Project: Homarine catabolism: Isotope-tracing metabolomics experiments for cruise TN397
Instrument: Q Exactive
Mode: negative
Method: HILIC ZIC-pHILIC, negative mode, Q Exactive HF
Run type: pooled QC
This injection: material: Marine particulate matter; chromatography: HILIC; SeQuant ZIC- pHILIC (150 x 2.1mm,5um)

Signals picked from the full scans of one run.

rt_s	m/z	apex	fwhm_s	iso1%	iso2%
5	82.0287	7.2e6	4	-	-
5	84.0080	3.5e6	5	-	-
5	94.0287	1.3e6	5	-	-
5	85.9986	7.0e5	5	-	-
5	83.0239	7.5e6	7	3	-
5	68.0130	6.2e6	4	-	-
5	109.0397	5.2e6	3	6	-
5	80.9640	3.7e6	5	-	-
5	135.9442	3.0e6	3	-	-
5	86.0236	3.0e6	4	-	-
5	65.0133	3.0e6	9	-	-
5	98.0237	2.8e6	4	-	-
5	122.0350	2.5e6	4	-	-
5	107.0240	1.8e6	3	-	-
5	136.0507	1.7e6	4	6	-
5	66.0085	1.6e6	17	-	-
5	97.0396	1.5e6	3	-	-
5	148.0508	1.4e6	4	12	-
5	99.0189	1.3e6	5	-	-
5	111.0190	1.2e6	4	-	-
5	65.9973	1.2e6	4	-	-
5	96.0080	1.2e6	4	-	-
5	134.0350	1.1e6	4	-	-
5	75.0076	1.1e6	7	-	-
5	88.0393	1.1e6	3	-	-
5	93.0083	1.1e6	4	-	-
5	137.9397	1.1e6	8	-	-
5	87.0076	1.0e6	5	-	-
5	116.9275	1.0e6	4	-	-
5	113.0346	9.7e5	3	-	-
5	72.0079	9.6e5	4	-	-
5	110.0349	9.3e5	8	-	-
5	137.0347	8.0e5	3	-	-
5	114.0186	7.9e5	5	-	-
5	124.0506	7.3e5	7	-	-
5	94.0036	7.2e5	4	-	-
5	76.0028	6.8e5	3	-	-
5	152.0457	6.7e5	3	-	-
5	150.0664	6.7e5	7	-	-
5	90.0086	6.5e5	7	-	-
5	88.9869	6.4e5	5	-	-
5	110.0237	6.4e5	5	-	-
5	123.0190	6.3e5	3	-	-
5	100.0393	5.8e5	4	-	-
5	128.0344	5.8e5	6	-	-
5	139.0504	5.8e5	3	-	-
5	100.0029	5.7e5	5	-	-
5	140.0457	5.0e5	4	-	-
5	138.0300	4.9e5	4	-	-
5	101.0346	4.8e5	3	-	-
6	136.9391	2.6e6	4	-	-
6	74.0236	1.5e6	5	-	-
6	69.0082	1.1e6	5	-	-
6	73.0157	1.1e6	5	-	-
6	152.9168	9.5e5	4	-	-
6	164.0459	5.9e5	5	-	-
6	163.0618	5.0e5	10	-	-
8	194.9270	3.5e6	13	-	-
8	97.9583	8.2e5	20	-	-
9	96.9590	1.1e8	69	0	5
9	216.9092	1.8e6	29	-	-
9	107.0433	7.8e5	15	-	-
10	118.9410	3.0e6	56	-	-
12	91.0290	1.9e6	11	-	-
12	61.0175	4.9e5	6	-	-
14	61.9871	2.6e7	17	-	-
14	82.9530	5.5e5	17	-	-
15	100.9845	5.2e5	65	-	-
22	109.0396	2.2e6	36	-	-
22	91.0290	2.0e6	36	-	-
22	82.0399	1.4e6	6	-	-
22	107.0433	7.9e5	7	-	-
27	61.0166	8.2e5	23	-	-
29	107.0352	3.1e6	18	-	-
29	132.0558	1.4e6	29	-	-
29	131.0354	8.5e5	18	-	-
29	118.0400	6.1e5	36	-	-
38	97.9583	6.8e5	78	-	-
39	61.0175	5.6e5	6	-	-
41	83.0239	2.4e6	19	-	-
59	83.0239	2.9e6	10	-	-
60	91.0290	1.6e6	4	-	-
60	61.0174	5.4e5	5	-	-
63	61.0167	8.9e5	10	-	-
65	80.9640	1.0e6	4	-	-
67	107.0352	4.7e6	7	4	-
67	91.0290	2.7e6	10	-	-
67	109.0396	2.6e6	15	-	-
67	120.0557	1.3e6	15	-	-
67	131.0354	1.2e6	5	-	-
67	105.0447	1.1e6	23	-	-
67	133.0510	1.0e6	14	-	-
67	121.0509	9.9e5	8	-	-
67	148.0507	9.4e5	8	-	-
67	118.0400	8.9e5	6	-	-
67	163.0618	7.4e5	10	-	-
67	147.0667	7.0e5	10	-	-
67	159.0669	5.8e5	9	-	-
69	80.9640	9.0e5	17	-	-
70	109.0396	2.2e6	6	-	-
70	82.0399	2.0e6	19	-	-
75	298.9432	1.1e6	6	-	-
79	83.0239	3.2e6	15	-	-
79	109.0396	2.2e6	5	-	-
79	91.0290	2.0e6	15	-	-
79	132.0558	1.2e6	11	-	-
79	122.0349	6.4e5	14	-	-
79	124.0506	6.0e5	11	-	-
80	247.1704	6.6e5	9	17	-
81	199.1699	1.3e6	8	13	-
82	293.1762	5.5e5	9	21	-
85	171.1384	2.0e6	8	10	-
85	223.0197	1.5e6	6	-	-
85	162.9816	6.2e5	5	-	-
85	209.0945	1.0e6	6	-	-
85	61.0166	9.2e5	12	-	-
85	61.0175	5.4e5	6	-	-
87	157.1226	1.2e7	5	9	-
88	91.0290	2.3e6	7	-	-
88	109.0396	2.3e6	11	-	-
92	212.0747	4.4e7	40	-	-
92	143.1068	4.3e6	6	10	-
93	214.0706	2.0e6	40	12	-
95	109.0396	2.0e6	8	-	-
95	81.0447	1.1e6	36	-	-
95	66.0085	7.9e5	4	-	-
99	129.0911	1.3e6	6	9	-
100	80.9640	1.4e6	18	-	-
100	61.0174	6.2e5	13	-	-
101	156.0117	7.1e6	532	-	-
101	213.0782	4.9e6	39	-	-
103	207.0118	1.1e6	5	9	-
109	159.0839	1.5e6	5	10	-
109	80.9640	1.2e6	8	-	-
110	149.0600	8.6e5	6	-	-
111	115.0754	3.2e6	6	6	-
111	109.0396	2.0e6	11	-	-
111	61.0007	6.8e5	49	-	-
114	83.0239	3.5e6	13	3	-
114	109.0396	2.4e6	11	-	-
114	91.0290	2.0e6	40	-	-
114	82.0399	1.8e6	19	-	-
114	92.0243	1.5e6	19	-	-
114	132.0558	1.3e6	21	-	-
114	145.0511	1.0e6	13	11	-
114	107.0433	9.7e5	12	-	-
114	121.0509	8.4e5	11	8	-
114	111.0553	6.9e5	8	-	-
114	76.9868	6.4e5	6	-	-
114	66.0085	6.0e5	12	-	-
114	122.0349	5.4e5	11	-	-
115	80.9640	1.0e6	7	-	-
115	171.0115	6.1e5	5	-	-
121	135.0442	9.4e5	6	-	-
124	135.9442	1.3e6	24	3	37
126	61.9871	4.7e6	43	-	-
132	109.0397	1.6e6	9	-	-
132	101.0597	1.3e6	6	-	-
132	76.9868	6.1e5	5	-	-
132	66.0085	4.9e5	4	-	-
134	91.0209	8.4e6	5	-	-
134	93.0002	6.4e5	5	-	-
134	74.9896	5.3e5	5	-	-
134	109.0096	1.1e6	5	-	-
136	209.0452	1.4e6	5	-	-
136	265.1295	7.6e5	5	-	-
136	208.1102	5.5e5	5	40	-
137	121.0284	1.3e7	5	-	-
137	357.0619	5.0e5	4	-	-
137	182.0123	4.9e5	3	-	-
138	178.0265	1.1e6	5	-	-
139	87.0440	1.2e6	8	-	-
139	132.0557	9.0e5	23	-	-
140	109.0396	1.4e6	13	-	-
140	118.9410	7.4e5	22	-	-
144	61.0173	5.6e5	12	-	-
145	61.0165	7.7e5	5	-	-
150	109.0396	1.3e6	5	-	-
161	109.0396	1.9e6	15	-	-
165	81.0446	7.0e5	13	-	-
170	122.0349	5.6e5	19	-	-
172	61.9871	4.1e6	5	-	-
173	107.0352	4.0e6	23	-	-
176	61.9871	4.0e6	15	-	-
176	91.0290	2.5e6	83	-	-
176	92.0243	1.5e6	39	-	-
176	132.0557	1.4e6	26	-	-
176	145.0511	9.7e5	27	8	6
176	107.0433	8.9e5	43	5	-
176	105.0447	8.5e5	14	-	-
176	148.0508	7.5e5	43	-	-
176	111.0553	5.9e5	45	-	-
176	122.0349	5.3e5	18	-	-
185	61.0166	1.1e6	14	-	-
186	66.0085	9.0e5	4	-	-
187	61.0174	5.3e5	7	-	-
188	80.9640	8.4e5	12	-	-
189	132.0557	1.1e6	24	-	-
196	76.9868	4.9e5	6	-	-
197	80.9640	1.0e6	9	-	-
